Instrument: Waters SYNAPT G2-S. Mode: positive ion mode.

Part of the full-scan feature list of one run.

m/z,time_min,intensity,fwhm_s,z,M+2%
200.164,1.65,1.6e3,16,-,-
264.120,1.65,1.6e3,18,-,-
780.149,1.65,6.9e2,15,-,-
412.141,1.65,6.4e2,10,-,-
281.089,1.65,6.0e2,33,-,-
265.122,1.65,5.7e2,8,-,-
781.149,1.65,5.5e2,18,-,-
168.077,1.65,5.5e2,12,-,-
289.068,1.65,5.0e2,11,-,-
686.199,1.67,2.5e3,25,-,-
305.085,1.67,1.9e3,14,-,-
834.235,1.67,1.5e3,14,-,-
164.107,1.67,1.0e3,22,-,-
281.149,1.67,8.5e2,13,-,-
166.072,1.67,5.6e2,12,-,-
303.132,1.68,1.3e3,16,-,-
344.152,1.68,1.2e3,14,-,-
181.133,1.68,9.8e2,19,-,-
245.127,1.68,9.3e2,20,-,-
279.093,1.68,8.3e2,32,-,-
167.106,1.68,6.2e2,15,-,-
179.108,1.68,6.1e2,8,-,-
688.197,1.68,6.0e2,24,-,-
779.141,1.68,5.7e2,7,-,-
390.982,1.68,5.6e2,4,-,-
208.108,1.68,5.5e2,17,-,-
148.087,1.68,5.1e2,18,-,-
400.268,1.70,1.8e3,17,1,-
284.007,1.70,6.6e2,11,-,-
230.078,1.72,1.7e3,8,-,-
232.153,1.72,7.0e2,13,-,-
268.035,1.72,6.6e2,13,-,-
322.061,1.72,6.3e2,12,-,-
240.123,1.72,6.0e2,19,-,-
358.257,1.72,5.5e2,16,-,-
119.035,1.72,5.1e2,15,-,-
326.135,1.73,2.8e3,10,1,13
759.219,1.73,2.8e3,24,-,-
169.133,1.73,2.7e3,7,-,-
270.169,1.73,1.9e3,16,-,-
